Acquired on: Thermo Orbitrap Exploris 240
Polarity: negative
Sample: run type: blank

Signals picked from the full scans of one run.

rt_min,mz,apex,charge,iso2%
2.43,241.217,1.1e7,1,1
2.43,473.218,6.5e6,1,4
2.43,337.133,9.8e5,1,10
2.43,297.047,8.6e5,-,-
2.43,221.103,6.0e5,-,-
2.43,373.044,4.5e5,1,21
2.43,413.196,4.2e5,1,-
2.43,279.124,3.2e5,-,-
2.43,353.180,3.1e5,-,-
2.43,549.401,3.0e5,1,-
2.43,73.030,2.6e5,-,-
2.43,281.125,1.5e5,-,-
2.43,137.941,1.3e5,-,-
2.43,191.108,1.1e5,-,-
2.43,338.132,1.1e5,-,-
2.43,225.150,1.1e5,-,-
2.43,281.176,1.1e5,-,-
2.43,278.176,1.1e5,-,-
2.43,315.058,1.1e5,-,-
2.45,293.161,2.1e6,1,5
2.45,94.981,2.0e6,-,-
2.46,227.202,6.4e6,1,1
2.46,119.017,5.3e5,-,-
2.46,76.970,2.9e5,-,-
2.46,271.228,2.5e5,-,-
2.46,445.186,1.7e5,-,-
2.46,125.899,1.2e5,-,-
2.46,445.199,1.1e5,-,-
2.48,89.024,1.2e6,-,-
2.48,297.244,6.9e5,1,-
2.48,277.181,1.9e5,1,-
2.48,221.801,1.6e5,-,-
2.50,213.186,1.8e6,1,-
2.50,251.114,1.4e6,1,5
2.50,114.936,1.3e6,-,-
2.50,123.902,9.8e5,-,-
2.50,141.017,8.5e5,-,-
2.50,447.134,4.4e5,1,-
2.50,267.160,2.9e5,1,-
2.50,155.002,2.7e5,-,-
2.50,335.153,2.0e5,2,-
2.50,489.213,1.6e5,1,-
2.51,311.135,4.0e5,-,-
2.51,269.140,3.4e5,1,-
2.51,252.114,1.1e5,-,-
2.53,165.041,1.7e6,1,6
2.53,199.170,1.5e6,1,-
2.53,116.935,7.6e5,-,-
2.53,147.947,5.4e5,-,-
2.53,236.879,4.3e5,-,-
2.53,238.877,3.8e5,-,-
2.53,225.062,3.5e5,-,-
2.53,214.833,2.9e5,-,-
2.53,212.835,2.4e5,-,-
2.53,149.945,2.2e5,-,-
2.53,103.957,2.2e5,-,-
2.53,149.010,1.9e5,-,-
2.53,87.045,1.6e5,-,-
2.53,166.040,1.5e5,-,-
2.53,146.908,1.4e5,-,-
2.55,94.981,2.0e6,-,-
2.55,269.213,5.0e5,1,-
2.55,299.259,3.9e5,1,-
2.55,203.869,3.9e5,-,-
2.55,205.867,3.7e5,-,-
2.55,127.897,1.3e5,-,-
2.55,403.324,1.1e5,-,-
2.57,207.106,3.9e6,1,3
2.57,293.176,1.5e6,1,-
2.57,125.900,6.8e5,-,-
2.57,299.027,2.0e5,-,-
2.57,208.106,1.7e5,-,-
2.57,232.024,1.3e5,-,-
2.59,94.981,1.6e6,-,-
2.59,114.936,1.3e6,1,-
2.59,185.155,5.9e5,1,-
2.59,148.088,1.1e5,-,-
2.61,172.958,6.6e5,-,-
2.61,194.906,3.2e5,-,-
2.61,116.929,2.1e5,-,-
2.63,171.139,7.6e5,1,-
2.63,89.024,7.3e5,-,-
2.63,271.228,4.0e5,1,-
2.63,194.940,1.1e5,-,-
2.66,146.966,1.1e5,-,-
2.68,253.145,2.7e5,1,-
2.71,188.939,3.8e5,-,-
2.73,228.932,2.2e5,-,-
2.73,194.869,1.1e5,-,-
2.73,196.867,1.1e5,-,-
2.75,216.830,1.0e5,-,-
2.78,89.024,4.3e5,-,-
2.81,99.006,2.7e5,-,-
2.81,204.971,1.9e5,1,-
2.81,239.970,1.4e5,-,-
2.81,234.976,1.1e5,1,35
2.84,141.017,7.4e5,1,-
2.84,89.024,4.6e5,-,-
2.84,181.010,1.3e5,-,-
2.86,99.006,2.5e5,-,-
2.86,270.943,1.2e5,-,-
2.97,147.085,2.9e5,-,-
3.00,75.009,2.0e5,1,-
3.16,240.970,2.1e5,-,-
3.21,164.978,1.1e5,-,-
3.27,188.940,4.8e5,-,-
3.35,228.932,2.9e5,-,-
3.37,94.981,3.9e5,-,-
3.40,204.914,1.8e5,1,-
3.40,100.986,1.8e5,-,-
3.46,94.981,3.8e5,-,-
3.62,206.976,1.8e5,1,75
3.67,166.958,1.4e5,-,-
3.69,100.986,2.0e5,-,-
3.72,188.940,5.4e5,-,-
3.72,228.932,3.1e5,-,-
3.72,114.902,2.6e5,-,-
3.72,244.906,1.2e5,-,-
3.74,205.832,2.0e5,-,-
3.74,116.900,1.8e5,-,-
3.74,203.835,1.7e5,-,-
3.82,204.913,2.3e5,-,-
3.82,208.973,1.5e5,-,-
3.84,283.265,2.1e6,1,1
3.84,89.024,9.8e5,1,-
3.84,134.866,7.0e5,-,-
3.84,132.868,6.8e5,-,-
3.84,121.030,5.0e5,-,-
3.84,223.798,3.2e5,1,53
3.84,122.968,2.8e5,-,-
3.84,230.767,2.5e5,-,-
3.84,206.976,2.0e5,-,-
3.84,281.249,1.9e5,1,-
3.84,136.863,1.9e5,-,-
3.84,180.957,1.7e5,-,-
3.84,179.919,1.5e5,-,-
3.84,96.936,1.4e5,-,-
3.84,247.843,1.4e5,-,-
3.84,155.874,1.4e5,-,-
3.84,118.005,1.4e5,-,-
3.84,245.845,1.2e5,-,-
3.84,136.967,1.0e5,-,-
3.86,255.233,1.7e7,1,1
3.86,227.202,8.7e5,1,-
3.86,199.170,8.3e5,1,-
3.86,241.218,7.7e5,1,-
3.86,94.981,6.6e5,1,-
3.86,232.764,4.9e5,-,-
3.86,112.986,4.3e5,-,-
3.86,85.029,4.0e5,-,-
3.86,269.249,3.7e5,1,-
3.86,234.762,3.5e5,-,-
3.86,213.186,3.2e5,1,-
3.86,100.986,2.4e5,-,-
3.86,221.801,2.2e5,-,-
3.86,333.156,2.1e5,1,-
3.86,73.030,2.0e5,-,-
3.86,149.061,1.9e5,-,-
3.86,178.815,1.8e5,-,-
3.86,235.182,1.2e5,-,-
3.86,176.817,1.1e5,-,-
3.87,265.075,2.7e6,1,3
3.87,293.176,1.5e6,1,-
3.87,121.030,1.2e6,1,-
3.87,89.024,8.5e5,1,-
3.87,253.145,8.1e5,-,-
3.87,241.031,7.6e5,-,-
3.87,301.052,6.4e5,-,-
3.87,297.135,4.7e5,-,-
3.87,267.091,4.4e5,-,-
3.87,143.108,3.5e5,1,-
3.87,185.155,3.3e5,1,-
3.87,271.228,3.3e5,-,-
3.87,87.045,2.7e5,-,-
3.87,243.028,2.5e5,-,-
3.87,269.213,2.5e5,-,-
3.87,297.244,2.4e5,1,-
3.87,303.049,2.3e5,-,-
3.87,299.259,2.2e5,-,-
3.87,221.118,1.6e5,-,-
3.87,209.155,1.4e5,-,-
3.87,357.154,1.2e5,-,-
3.87,213.150,1.1e5,-,-
3.89,135.045,4.8e5,-,-
3.89,115.077,4.8e5,1,-
3.89,129.092,3.3e5,1,-
3.89,150.064,1.6e5,-,-
3.92,313.130,7.7e5,1,-
3.94,121.030,1.1e6,1,-
3.94,294.904,1.7e5,-,-
4.13,101.061,2.2e5,1,-
4.13,99.006,1.7e5,-,-
4.13,204.971,1.3e5,1,-
4.22,188.939,4.5e5,-,-
4.22,94.981,4.4e5,-,-
4.29,94.981,4.2e5,-,-
4.34,89.024,4.5e5,-,-
4.34,228.932,2.7e5,-,-
4.34,123.902,1.5e5,-,-
4.43,94.981,4.4e5,-,-
